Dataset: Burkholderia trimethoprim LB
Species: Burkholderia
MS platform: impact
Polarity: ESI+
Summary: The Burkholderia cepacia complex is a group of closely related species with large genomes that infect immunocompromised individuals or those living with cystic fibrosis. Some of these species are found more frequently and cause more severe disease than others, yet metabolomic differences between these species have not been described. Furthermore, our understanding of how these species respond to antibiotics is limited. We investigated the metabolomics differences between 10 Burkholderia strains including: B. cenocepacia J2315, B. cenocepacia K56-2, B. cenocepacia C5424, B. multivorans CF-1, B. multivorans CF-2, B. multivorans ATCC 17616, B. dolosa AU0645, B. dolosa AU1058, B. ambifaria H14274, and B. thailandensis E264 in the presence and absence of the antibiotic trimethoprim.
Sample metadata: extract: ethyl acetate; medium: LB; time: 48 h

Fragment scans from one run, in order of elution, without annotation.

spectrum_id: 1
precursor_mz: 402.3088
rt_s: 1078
mz: [402.3125, 120.0388, 119.0450, 118.0415]
intensity: [182, 130, 48, 999]

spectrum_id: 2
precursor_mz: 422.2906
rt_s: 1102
mz: [422.2944, 388.3162, 387.3177, 386.3168, 284.2940, 122.0541, 120.0572]
intensity: [999, 60, 60, 266, 125, 43, 227]

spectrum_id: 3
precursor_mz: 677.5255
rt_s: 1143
mz: [677.5320, 540.4680, 539.4662, 378.2711, 377.2672, 322.2411, 321.2399, 285.2403, 211.2071, 109.1018]
intensity: [999, 21, 59, 18, 65, 19, 136, 23, 16, 18]

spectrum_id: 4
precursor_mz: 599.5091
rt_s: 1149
mz: [599.5127, 361.2843, 341.3523, 305.2209, 260.1727, 259.1684, 203.1066, 129.1024]
intensity: [500, 60, 73, 45, 171, 999, 139, 79]

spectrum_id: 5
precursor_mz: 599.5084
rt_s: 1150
mz: [599.5136, 361.2849, 341.3516, 260.1726, 259.1688, 233.1898, 203.1060, 129.1017]
intensity: [470, 53, 90, 160, 999, 53, 147, 91]

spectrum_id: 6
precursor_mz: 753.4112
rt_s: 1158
mz: [753.4167, 101.0701]
intensity: [999, 33]

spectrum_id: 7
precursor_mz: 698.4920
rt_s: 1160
mz: [698.4964, 654.4423, 653.4389, 135.0798, 129.0539, 120.0885, 119.0850, 111.0438]
intensity: [222, 41, 90, 43, 59, 90, 999, 50]

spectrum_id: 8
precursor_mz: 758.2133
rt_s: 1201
mz: [758.2207, 359.0288, 341.0175, 299.0610, 281.0508, 225.0421, 221.0837, 149.0443, 147.0651, 73.0469]
intensity: [861, 421, 480, 727, 999, 326, 601, 612, 736, 555]

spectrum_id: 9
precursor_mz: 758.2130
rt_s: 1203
mz: [758.2206, 359.0282, 341.0176, 299.0616, 281.0507, 239.0947, 221.0839, 149.0446, 147.0651, 73.0469]
intensity: [825, 417, 546, 744, 999, 324, 600, 611, 799, 703]

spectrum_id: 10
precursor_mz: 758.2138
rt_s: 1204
mz: [758.2208, 359.0288, 341.0179, 299.0612, 281.0506, 239.0951, 221.0840, 149.0446, 147.0653, 73.0472]
intensity: [888, 461, 484, 758, 999, 324, 592, 635, 691, 623]

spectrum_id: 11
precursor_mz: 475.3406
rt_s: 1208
mz: [475.3441, 283.0839, 267.0891, 249.0791, 211.0274, 209.0112, 194.0162, 193.0163, 150.9699, 136.9537]
intensity: [630, 161, 229, 287, 138, 194, 152, 999, 216, 144]

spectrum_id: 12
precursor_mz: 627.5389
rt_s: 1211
mz: [627.5444, 369.3842, 361.2858, 305.2223, 260.1725, 259.1685, 233.1905, 203.1062, 129.1024]
intensity: [409, 62, 54, 50, 160, 999, 47, 104, 83]

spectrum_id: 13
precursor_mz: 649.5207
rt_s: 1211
mz: [649.5268, 647.4220, 510.4595, 509.4561]
intensity: [999, 31, 32, 110]

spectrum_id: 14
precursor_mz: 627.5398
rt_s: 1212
mz: [627.5449, 369.3835, 361.2838, 305.2217, 260.1719, 259.1688, 203.1067, 129.1022]
intensity: [378, 76, 47, 43, 162, 999, 120, 65]

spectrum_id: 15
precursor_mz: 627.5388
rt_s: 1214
mz: [627.5455, 369.3837, 361.2849, 305.2206, 260.1721, 259.1683, 203.1065, 129.1018]
intensity: [442, 87, 57, 40, 212, 999, 148, 68]

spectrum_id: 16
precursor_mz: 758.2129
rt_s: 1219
mz: [758.2194, 359.0287, 341.0172, 299.0610, 281.0500, 225.0422, 221.0836, 149.0443, 147.0652, 73.0472]
intensity: [992, 491, 503, 881, 999, 408, 668, 696, 806, 706]

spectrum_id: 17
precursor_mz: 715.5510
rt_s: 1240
mz: [715.5571, 579.4963, 577.5194, 434.3078, 433.3031, 197.0877, 151.0837, 112.0762]
intensity: [999, 125, 67, 76, 320, 77, 190, 44]

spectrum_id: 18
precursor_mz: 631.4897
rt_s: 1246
mz: [588.4442, 587.4401, 586.4362, 531.3795, 530.3740, 475.3168, 474.3125, 419.2546, 418.2505, 362.1876]
intensity: [65, 358, 999, 99, 185, 217, 845, 69, 345, 53]

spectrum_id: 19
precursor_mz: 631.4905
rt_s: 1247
mz: [631.4958, 587.4415, 586.4376, 531.3791, 530.3753, 475.3163, 474.3130, 419.2536, 418.2511, 362.1877]
intensity: [51, 353, 999, 67, 205, 270, 900, 76, 303, 67]

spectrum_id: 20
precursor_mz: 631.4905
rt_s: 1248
mz: [588.4425, 587.4415, 586.4380, 531.3776, 530.3765, 475.3159, 474.3137, 419.2549, 418.2508, 362.1873]
intensity: [72, 357, 941, 90, 215, 225, 999, 90, 347, 67]

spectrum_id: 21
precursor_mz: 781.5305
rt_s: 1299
mz: [781.5369, 613.3876, 218.0555]
intensity: [999, 58, 49]

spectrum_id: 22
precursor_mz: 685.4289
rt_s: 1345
mz: [685.4348, 120.9670]
intensity: [999, 26]

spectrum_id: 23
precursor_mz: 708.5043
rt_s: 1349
mz: [708.5103, 664.4561, 663.4529, 607.3920, 552.3317, 551.3284, 535.4732, 496.2690, 495.2660, 439.2030]
intensity: [865, 291, 611, 141, 170, 471, 132, 289, 999, 276]

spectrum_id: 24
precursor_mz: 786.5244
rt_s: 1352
mz: [663.4532, 495.2662, 125.0825, 124.0869, 123.0920]
intensity: [114, 55, 282, 999, 132]

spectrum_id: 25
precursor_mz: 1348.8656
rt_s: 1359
mz: [1348.8853, 687.4442, 686.4404, 685.4357]
intensity: [634, 93, 443, 999]

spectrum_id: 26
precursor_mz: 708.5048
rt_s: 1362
mz: [708.5119, 664.4567, 663.4539, 607.3908, 552.3331, 551.3296, 535.4710, 496.2701, 495.2667, 439.2040]
intensity: [915, 256, 620, 131, 167, 510, 156, 326, 999, 259]

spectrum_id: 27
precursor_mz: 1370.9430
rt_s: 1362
mz: [1370.9550, 710.5175, 709.5147, 708.5112, 665.4620, 664.4572, 663.4541, 608.3959, 607.3928]
intensity: [61, 99, 450, 999, 57, 266, 616, 48, 114]

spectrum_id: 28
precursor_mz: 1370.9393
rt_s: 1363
mz: [1370.9579, 710.5175, 709.5137, 708.5107, 665.4607, 664.4573, 663.4537, 608.3967, 607.3926]
intensity: [73, 105, 475, 999, 62, 303, 658, 45, 117]

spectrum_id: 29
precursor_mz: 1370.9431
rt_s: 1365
mz: [1370.9509, 710.5179, 709.5126, 708.5099, 665.4603, 664.4563, 663.4520, 608.3938, 607.3910]
intensity: [59, 95, 463, 999, 42, 249, 597, 43, 106]
